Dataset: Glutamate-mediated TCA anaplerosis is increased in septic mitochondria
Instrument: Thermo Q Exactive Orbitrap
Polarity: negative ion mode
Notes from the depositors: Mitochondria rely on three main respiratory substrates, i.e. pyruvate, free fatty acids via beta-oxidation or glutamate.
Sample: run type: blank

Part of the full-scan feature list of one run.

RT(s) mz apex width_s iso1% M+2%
1684 494.273 1.9e5 6 - -
1684 536.431 1.6e5 6 - -
1684 736.506 1.5e5 4 - -
1684 326.165 1.4e5 5 - -
1684 514.450 1.3e5 5 - -
1684 531.403 5.3e5 5 32 -
1684 380.168 2.6e5 6 - -
1684 383.256 2.4e5 10 - -
1684 172.135 1.8e5 9 - -
1684 328.175 1.4e5 6 - -
1684 389.303 1.4e5 6 - -
1684 213.075 1.4e5 13 - -
1685 576.468 3.5e5 6 41 -
1685 325.149 3.1e5 7 - -
1685 570.487 2.1e5 6 34 -
1685 448.192 1.6e5 6 - -
1685 529.388 1.5e5 6 - -
1685 628.564 1.3e5 7 - -
1685 336.196 1.3e5 9 - -
1685 340.180 1.3e5 6 - -
1685 285.208 2.1e5 9 - -
1685 241.073 1.7e5 18 - -
1685 357.240 1.4e5 8 - -
1685 292.156 1.3e5 5 - -
1685 220.171 1.3e5 6 - -
1687 395.245 4.7e5 7 26 -
1687 356.245 3.5e5 5 - -
1687 250.182 2.2e5 9 - -
1687 361.250 1.7e5 7 - -
1687 353.245 1.5e5 21 - -
1687 287.224 1.2e5 13 - -
1687 340.306 2.1e5 12 - -
1687 180.103 2.1e5 5 - -
1687 341.180 1.4e5 12 - -
1688 280.193 9.4e5 9 18 -
1688 284.224 3.1e5 20 21 -
1688 255.161 1.8e5 15 - -
1688 277.145 3.3e5 6 22 -
1688 254.213 2.0e5 8 - -
1689 290.177 7.2e5 6 20 -
1690 315.266 1.4e6 10 20 -
1690 206.156 1.2e6 8 14 -
1690 365.246 5.3e5 8 22 -
1690 285.117 3.6e5 6 - -
1690 233.155 2.9e5 8 - -
1690 351.303 2.1e5 7 - -
1690 236.094 2.0e5 7 - -
1690 309.120 1.8e5 9 - -
1690 395.366 2.7e5 14 - -
1690 435.288 2.1e5 10 - -
1690 327.219 1.2e5 23 - -
1690 367.298 1.2e5 12 - -
1691 193.124 1.1e6 8 12 -
1691 375.280 2.0e5 16 - -
1691 755.059 1.4e5 5 - -
1692 242.141 4.7e5 8 15 -
1692 439.319 1.3e5 9 - -
1692 255.226 1.3e5 8 - -
1692 143.072 3.8e5 8 - -
1692 300.219 2.0e5 9 - -
1693 284.268 2.0e6 151 - -
1693 368.245 1.8e5 19 - -
1694 341.245 1.7e5 9 - -
1694 198.187 1.4e5 14 - -
1694 279.161 1.3e5 6 - -
1694 297.219 9.1e5 8 18 -
1694 417.335 2.2e5 12 - -
1694 213.075 1.5e5 3 - -
1695 281.224 4.3e5 8 15 -
1695 293.177 2.8e5 8 - -
1695 293.188 2.7e5 9 - -
1695 108.996 2.6e5 48 - -
1695 285.272 2.0e5 109 - -
1695 312.219 1.6e5 10 - -
1695 120.931 1.2e5 83 - -
1696 381.277 1.9e6 6 23 -
1696 241.182 6.2e5 10 17 -
1696 357.313 5.6e5 9 - -
1696 292.193 2.7e5 6 - -
1696 357.175 1.8e5 10 - -
1696 369.277 1.7e5 9 - -
1696 359.048 1.5e5 6 - -
1697 171.139 1.2e6 8 10 -
1697 299.027 2.4e5 6 - -
1697 172.966 2.2e5 136 - -
1697 253.143 1.5e5 6 - -
1697 359.185 4.2e5 6 24 -
1697 312.267 3.3e5 7 - -
1697 299.164 1.5e5 6 - -
1697 275.166 1.5e5 6 - -
1698 352.269 1.4e5 15 - -
1698 371.293 1.3e5 30 - -
1698 229.182 1.8e5 7 - -
1698 240.209 1.6e5 8 - -
1698 511.320 1.5e5 7 - -
1698 181.124 1.2e5 9 - -
1698 389.259 1.2e5 13 - -
1698 409.215 1.2e5 6 - -
1699 271.192 8.9e5 6 18 -
1699 408.311 4.4e5 7 25 -
1699 230.156 1.5e5 5 - -
1700 351.266 6.2e5 13 - -
1700 257.241 5.4e5 6 - -
1700 255.239 1.7e5 5 - -
1700 253.182 1.6e5 11 - -
1700 213.075 1.5e5 8 - -
1701 269.132 2.5e5 7 - -
1701 279.245 6.5e5 8 19 -
1701 352.250 2.3e5 10 - -
1701 308.224 1.5e5 7 - -
1701 412.272 1.3e5 7 - -
1702 338.235 2.4e5 10 - -
1702 353.180 1.5e5 13 - -
1702 393.296 1.5e5 9 - -
1702 415.319 1.3e5 19 - -
1702 279.209 2.9e5 12 - -
1702 445.322 2.1e5 6 - -
1702 472.341 1.8e5 6 - -
1702 387.243 1.3e5 10 - -
1703 170.119 4.8e5 14 - -
1703 337.250 3.6e5 8 21 -
1703 573.351 1.9e5 6 - -
1703 819.692 1.8e5 5 - -
1703 841.673 1.8e5 3 - -
1703 296.188 1.7e5 6 - -
1703 309.256 1.3e5 8 - -
1703 491.348 1.5e6 7 27 -
1703 192.140 8.6e5 8 12 -
1703 741.618 6.2e5 7 43 -
1703 401.340 4.9e5 13 25 -
1703 243.197 2.9e5 7 - -
1703 687.566 1.7e5 6 - -
1703 173.138 1.3e5 6 - -
1703 755.633 1.2e5 7 - -
1704 226.182 5.0e5 6 - -
1704 254.214 3.3e5 10 - -
1704 614.484 2.7e5 6 48 -
1705 364.211 9.7e5 6 20 -
1705 358.261 4.6e5 7 24 -
1705 463.319 2.7e5 7 27 -
1705 182.155 2.3e5 9 - -
1705 692.558 2.0e5 5 50 -
1705 446.215 1.7e5 5 - -
1705 333.219 1.3e5 6 - -
1705 172.135 1.2e6 7 - -
1705 276.198 2.2e5 35 - -
1706 73.030 5.5e5 3 - -
1706 315.138 2.3e5 6 - -
1706 335.271 1.9e5 20 - -
1706 554.481 1.3e5 8 - -
1706 409.356 1.2e5 6 - -
1706 277.145 1.5e6 5 16 -
1706 249.154 6.0e5 17 - -
1706 255.227 5.5e5 7 - -
1706 215.166 4.4e5 9 19 -
1706 403.298 2.4e5 8 - -
1706 233.155 2.3e5 8 - -
1706 313.251 1.6e5 10 - -
1707 308.201 3.4e5 8 - -
1707 366.197 3.1e5 5 - -
1708 519.151 3.0e5 14 - -
1708 497.169 1.3e6 13 29 12
1708 359.256 2.4e5 7 - -
1708 348.219 1.7e5 6 - -
1709 208.098 1.5e5 10 - -
1709 377.295 1.2e5 20 - -
1709 615.540 1.6e5 63 - -
1710 449.265 1.9e5 4 - -
1710 250.182 1.8e5 11 - -
1710 320.209 1.7e5 10 - -
1710 213.075 1.4e5 11 - -
1711 257.241 1.5e6 10 5 -
1711 539.506 2.1e5 29 38 -
1711 698.377 1.5e5 11 - -
1712 419.240 1.3e6 37 21 -
1712 445.201 7.3e5 5 24 -
1712 249.079 4.4e5 2 - -
1712 288.219 4.4e5 6 - -
1712 433.358 2.7e5 23 - -
1712 421.156 2.6e5 5 - -
1712 344.224 1.7e5 5 - -
1712 641.420 1.5e5 4 - -
1712 414.360 1.2e5 32 - -
1713 441.335 4.1e5 6 30 -
1713 220.084 2.5e5 14 - -
1713 540.465 1.3e5 10 - -
1713 397.109 3.4e5 7 30 -
1713 100.077 1.4e5 15 - -
1713 320.201 1.3e5 11 - -
1713 212.070 1.2e5 37 - -
1714 457.403 1.1e6 52 27 -
1714 311.224 3.5e5 16 - -
1715 112.972 3.7e5 161 - -
1715 492.352 1.7e5 8 - -
1715 393.296 1.2e5 12 - -
1716 255.241 7.7e5 14 - -
1716 311.308 5.2e5 6 19 -
1716 741.617 4.1e5 8 61 -
1716 327.219 2.7e5 7 - -
1716 281.177 2.7e5 8 - -
1716 360.240 1.8e5 8 - -
1716 687.566 1.5e5 8 - -
1716 445.322 1.4e5 6 - -
1716 79.958 1.3e5 45 - -
1716 350.234 1.8e5 18 - -
1716 353.232 1.3e5 29 - -
1716 354.266 1.3e5 13 - -
1716 213.075 1.3e5 3 - -
1717 285.208 3.1e5 9 - -
1717 359.292 3.1e5 15 27 -
1717 653.621 1.7e5 23 - -
1717 491.348 5.7e5 8 - -
1717 308.224 5.0e5 7 22 -
1717 615.459 2.9e5 26 35 -
1717 257.177 2.9e5 7 - -
1717 315.138 2.7e5 5 - -
1717 345.277 1.5e5 13 - -
1718 257.240 2.0e6 8 - -
1718 254.050 1.3e5 35 - -
1718 256.426 1.3e5 34 - -
1719 299.271 4.7e5 16 20 -
1719 449.265 1.7e5 5 - -
1719 443.306 1.3e5 6 - -
1719 279.209 1.6e6 7 17 -
1719 309.242 4.3e5 29 - -
1719 333.196 3.1e5 6 - -
1719 357.240 2.8e5 6 - -
1719 214.145 2.6e5 6 - -
1719 148.053 2.5e5 7 - -
1719 168.103 2.3e5 8 - -
1719 351.222 2.1e5 23 - -
1719 399.267 1.9e5 7 - -
1719 300.219 1.4e5 16 - -
1719 347.235 1.3e5 7 - -
1719 267.197 1.3e5 7 - -
1720 338.240 1.8e6 32 - -
1720 223.182 4.1e5 8 - -
1720 323.221 2.9e5 32 - -
1720 479.314 2.7e5 7 27 -
1720 336.196 2.4e5 8 - -
1720 553.460 1.8e5 8 - -
1720 293.188 1.6e5 8 - -
1720 427.356 1.3e5 7 - -
1720 309.154 1.7e6 7 18 -
1720 353.282 5.9e5 8 25 -
1720 320.224 3.5e5 8 23 -
1720 413.303 3.2e5 8 29 -
1720 150.002 3.1e5 24 - -
1720 389.259 3.0e5 7 - -
1720 699.535 1.4e5 5 - -
1721 358.165 1.4e5 5 - -
1721 276.161 6.8e5 6 15 -
1721 204.176 6.2e5 6 18 -
1721 256.244 1.8e5 4 - -
1722 467.351 2.4e5 12 - -
1722 321.135 2.3e5 6 - -
1722 283.192 2.0e5 17 - -
1722 355.196 1.9e5 12 - -
1723 302.235 2.0e6 6 18 -
1723 339.244 2.1e5 21 - -
1723 263.213 1.7e5 7 - -
1723 213.075 1.3e5 5 - -
1723 350.211 1.2e5 6 - -
1723 298.203 5.6e5 9 19 -
1723 381.262 1.4e5 36 - -
1723 313.192 1.3e5 32 - -
1724 533.457 1.3e6 28 35 -
1724 601.525 5.9e5 40 - -
1724 140.108 5.5e5 10 - -
1724 277.146 1.8e5 8 - -
1724 229.182 1.5e5 18 - -
1724 338.235 1.4e5 9 - -
1724 382.222 1.2e5 4 - -
1724 511.475 1.5e6 27 - -
1724 554.447 3.8e5 35 - -
1724 774.708 2.4e5 31 - -
1724 287.224 2.1e5 7 - -
1724 367.298 2.1e5 6 - -
1724 437.326 1.9e5 32 - -
1724 340.211 1.9e5 33 - -
1724 561.488 1.7e5 31 - -
1724 334.180 1.4e5 8 - -
1725 587.509 2.2e6 45 38 -
1725 281.224 3.1e5 9 - -
1725 556.445 1.2e5 55 - -
1725 253.143 1.2e6 8 - -
1725 255.227 1.1e6 15 - -
1725 602.528 2.4e5 38 - -
1725 427.319 2.2e5 7 - -
1725 385.244 1.5e5 12 - -
1725 213.075 1.4e5 3 - -
1726 265.130 4.1e5 8 - -
1726 252.198 3.8e5 9 - -
1726 255.248 1.7e5 9 - -
1726 331.240 1.7e5 7 - -
1727 512.478 5.6e5 25 - -
1727 775.711 1.5e5 29 - -
1727 449.363 1.4e5 7 - -
1727 325.152 1.3e5 8 - -
1727 254.146 2.1e5 8 - -
1727 511.185 1.3e5 16 - -
1728 335.146 1.6e5 8 - -
1728 371.293 1.5e5 12 - -
1729 249.150 2.8e6 6 15 -
1729 257.240 1.8e6 20 - -
1729 284.224 3.4e5 15 - -
1729 330.229 1.4e5 8 - -
1729 254.250 1.2e5 6 - -
1729 248.166 1.4e6 9 16 -
1729 384.240 4.4e5 22 - -
1729 192.140 2.8e5 8 - -
1729 183.139 2.2e5 20 - -
1729 371.191 2.2e5 6 - -
1729 293.177 1.8e5 38 - -
1729 393.296 1.6e5 8 - -
1730 371.329 7.6e5 6 26 -
1730 295.138 6.7e5 13 20 -
1730 288.219 3.2e5 5 - -
1730 424.356 2.7e5 6 - -
1730 581.466 2.7e5 32 - -
1730 291.161 1.3e5 8 - -
1731 578.492 1.3e6 75 - -
1731 328.250 2.1e5 7 - -
1731 484.377 1.9e5 6 - -
1731 268.229 1.7e5 8 - -
1731 701.594 1.7e5 28 54 -
1731 264.165 1.6e5 5 - -
1731 460.333 1.6e5 7 - -
1731 540.465 1.7e5 11 - -
1731 294.172 1.4e5 19 - -
1732 313.239 4.1e5 35 19 -
1732 100.934 3.9e5 188 - -
1732 320.201 2.3e5 17 - -
1732 529.449 2.2e5 8 - -
1732 116.921 2.2e5 25 - -
1732 335.271 1.9e5 7 - -
1732 455.387 1.5e5 10 - -
1732 431.343 1.3e5 8 - -
1732 255.243 6.5e5 14 - -
1732 579.495 5.0e5 69 - -
1732 99.926 3.2e5 120 - -
1732 589.516 1.7e5 40 - -
1732 340.250 1.4e5 23 - -
1732 325.250 1.3e5 9 - -
1732 341.180 1.2e5 5 - -
1733 113.022 1.1e6 191 - -
1733 255.227 9.1e5 20 - -
1733 125.097 8.6e5 10 9 -
1733 265.229 2.5e5 7 - -
1733 285.201 1.8e5 8 - -
1733 387.243 1.2e5 4 - -
1734 309.256 1.5e6 9 18 -
1734 385.272 1.5e5 8 - -
1734 395.366 1.3e5 14 - -
1734 393.296 1.8e5 6 - -
1735 439.319 1.6e5 10 - -
1735 317.140 3.8e5 6 - -
1735 109.066 1.9e5 5 - -
1735 220.171 1.4e5 8 - -
1735 173.938 1.4e5 42 - -
1736 463.319 2.7e5 5 - -
1736 403.298 2.4e5 6 - -
1736 374.248 1.7e5 6 - -
1736 318.185 1.4e5 6 - -
1736 255.228 8.3e5 6 - -
1736 338.271 7.6e5 6 23 -
1736 184.008 1.2e5 154 - -
1737 194.119 1.3e6 5 14 -
1737 409.308 8.1e5 5 23 -
1737 263.166 3.4e5 6 - -
1737 429.239 1.5e5 4 - -
1737 184.135 1.4e5 10 - -
1737 157.016 1.2e5 10 - -
1737 435.324 1.2e5 8 - -
1738 679.509 1.5e5 6 - -
1738 252.162 1.2e5 10 - -
1739 349.250 2.1e5 10 - -
1739 297.113 5.7e5 6 14 -
1739 237.150 1.2e5 12 - -
1740 296.224 2.7e5 7 - -
1740 393.219 2.7e5 7 30 -
1740 298.240 1.7e5 6 - -
1740 313.079 9.9e5 6 - -
1740 358.261 7.7e5 7 24 -
1740 227.214 6.0e5 7 14 -
1740 220.135 5.1e5 6 - -
1740 287.235 2.8e5 6 - -
1740 297.048 2.5e5 6 - -
1740 91.022 2.4e5 5 - -
1740 314.079 2.0e5 6 - -
1740 334.216 1.7e5 6 - -
1741 441.335 1.2e5 10 - -
1742 371.329 3.0e6 10 23 3
1742 254.250 3.7e5 6 23 -
1742 255.243 2.0e5 5 - -
1742 281.135 1.7e5 6 - -
1742 283.138 7.7e5 10 17 -
1742 315.076 1.2e5 6 - -
1743 477.397 4.1e5 6 33 -
1743 213.075 1.4e5 6 - -
